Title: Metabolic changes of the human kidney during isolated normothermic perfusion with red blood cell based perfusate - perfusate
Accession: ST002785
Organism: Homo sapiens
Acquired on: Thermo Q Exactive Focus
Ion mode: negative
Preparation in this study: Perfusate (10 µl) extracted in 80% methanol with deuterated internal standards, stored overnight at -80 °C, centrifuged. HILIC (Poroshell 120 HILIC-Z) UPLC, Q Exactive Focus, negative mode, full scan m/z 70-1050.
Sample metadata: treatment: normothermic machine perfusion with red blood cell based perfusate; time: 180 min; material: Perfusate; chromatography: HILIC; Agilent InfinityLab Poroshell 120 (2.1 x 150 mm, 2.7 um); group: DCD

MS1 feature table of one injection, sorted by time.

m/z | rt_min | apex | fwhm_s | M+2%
119.000 | 17.18 | 5.2e4 | 3 | -
125.900 | 17.18 | 3.2e4 | 4 | -
175.017 | 17.21 | 1.4e5 | 3 | -
119.069 | 17.21 | 5.4e4 | 3 | -
122.025 | 17.21 | 3.9e4 | 49 | -
125.900 | 17.21 | 3.2e4 | 7 | -
156.894 | 17.21 | 2.9e4 | 8 | -
78.958 | 17.22 | 1.5e5 | 10 | -
76.970 | 17.23 | 6.4e4 | 3 | -
111.009 | 17.24 | 6.3e4 | 176 | -
207.138 | 17.24 | 2.9e4 | 10 | -
119.001 | 17.26 | 5.4e4 | 5 | -
181.071 | 17.26 | 3.5e4 | 3 | -
92.034 | 17.27 | 2.4e5 | 13 | -
228.009 | 17.27 | 3.2e4 | 4 | -
174.907 | 17.27 | 2.9e4 | 50 | -
175.019 | 17.28 | 1.4e5 | 6 | -
174.892 | 17.28 | 8.3e4 | 1 | -
119.070 | 17.28 | 5.3e4 | 7 | -
174.894 | 17.31 | 1.4e5 | 6 | -
119.070 | 17.33 | 4.3e4 | 3 | -
76.970 | 17.35 | 6.7e4 | 7 | -
125.900 | 17.36 | 3.0e4 | 9 | -
229.001 | 17.38 | 8.3e4 | 307 | -
119.069 | 17.38 | 5.6e4 | 3 | -
78.958 | 17.39 | 1.5e5 | 16 | -
175.015 | 17.40 | 5.0e4 | 1 | -
360.958 | 17.41 | 8.2e4 | 255 | -
174.899 | 17.42 | 3.9e4 | 16 | -
156.894 | 17.42 | 2.9e4 | 17 | -
78.958 | 17.44 | 1.4e5 | 7 | -
175.018 | 17.45 | 1.5e5 | 10 | -
245.015 | 17.45 | 1.1e5 | 306 | -
76.970 | 17.45 | 6.6e4 | 3 | -
96.969 | 17.45 | 2.6e5 | 338 | -
95.980 | 17.45 | 1.5e5 | 286 | -
125.900 | 17.46 | 3.0e4 | 5 | -
174.893 | 17.47 | 1.2e5 | 3 | -
118.999 | 17.47 | 4.8e4 | 5 | -
119.070 | 17.48 | 5.4e4 | 7 | -
78.959 | 17.51 | 1.0e5 | 4 | -
76.970 | 17.51 | 6.6e4 | 4 | -
175.016 | 17.53 | 8.2e4 | 3 | -
119.068 | 17.53 | 3.2e4 | 2 | -
125.900 | 17.54 | 2.9e4 | 3 | -
78.958 | 17.56 | 1.4e5 | 9 | -
175.019 | 17.57 | 1.3e5 | 3 | -
174.892 | 17.57 | 4.9e4 | 1 | -
90.028 | 17.58 | 4.8e4 | 225 | -
174.895 | 17.59 | 1.4e5 | 10 | -
119.000 | 17.59 | 5.4e4 | 10 | -
135.045 | 17.62 | 5.0e4 | 363 | -
125.900 | 17.62 | 3.2e4 | 5 | -
78.958 | 17.62 | 1.3e5 | 6 | -
125.900 | 17.65 | 3.1e4 | 5 | -
115.007 | 17.66 | 1.9e5 | 19 | -
76.970 | 17.67 | 6.7e4 | 13 | -
78.958 | 17.68 | 1.4e5 | 10 | -
175.020 | 17.68 | 1.1e5 | 3 | -
119.070 | 17.68 | 4.5e4 | 4 | -
119.000 | 17.70 | 5.2e4 | 6 | -
130.060 | 17.71 | 2.9e4 | 15 | -
174.899 | 17.72 | 3.8e4 | 12 | -
281.248 | 17.74 | 3.6e4 | 4 | -
175.018 | 17.74 | 1.3e5 | 4 | -
119.069 | 17.74 | 5.2e4 | 3 | -
175.005 | 17.74 | 3.2e4 | 25 | -
117.056 | 17.75 | 3.9e4 | 162 | -
119.070 | 17.76 | 5.1e4 | 3 | -
175.020 | 17.77 | 1.0e5 | 2 | -
125.900 | 17.78 | 2.9e4 | 6 | -
174.895 | 17.80 | 1.4e5 | 15 | -
119.000 | 17.80 | 5.5e4 | 8 | -
131.071 | 17.80 | 4.7e4 | 370 | -
78.959 | 17.82 | 9.6e4 | 2 | -
174.893 | 17.83 | 1.1e5 | 3 | -
78.958 | 17.84 | 1.4e5 | 11 | -
76.970 | 17.84 | 6.7e4 | 2 | -
187.097 | 17.85 | 3.0e4 | 180 | -
175.020 | 17.87 | 1.1e5 | 3 | -
119.070 | 17.87 | 3.9e4 | 2 | -
125.900 | 17.87 | 3.1e4 | 11 | -
174.893 | 17.90 | 1.1e5 | 3 | -
119.069 | 17.90 | 5.3e4 | 9 | -
78.958 | 17.94 | 1.3e5 | 6 | -
151.040 | 17.94 | 4.2e4 | 351 | -
119.070 | 17.94 | 4.1e4 | 3 | -
162.982 | 17.94 | 8.0e4 | 593 | -
119.000 | 17.94 | 5.3e4 | 4 | -
151.061 | 17.94 | 4.6e4 | 227 | -
228.004 | 17.95 | 9.7e4 | 312 | -
130.060 | 17.95 | 3.1e4 | 4 | -
256.871 | 17.95 | 6.0e4 | 329 | -
175.017 | 17.97 | 1.3e5 | 2 | -
79.956 | 17.97 | 3.1e4 | 32 | -
76.970 | 17.97 | 6.6e4 | 9 | -
119.069 | 17.97 | 5.5e4 | 2 | -
236.971 | 17.97 | 3.7e4 | 159 | -
119.000 | 17.99 | 5.3e4 | 5 | -
174.895 | 18.03 | 1.3e5 | 5 | -
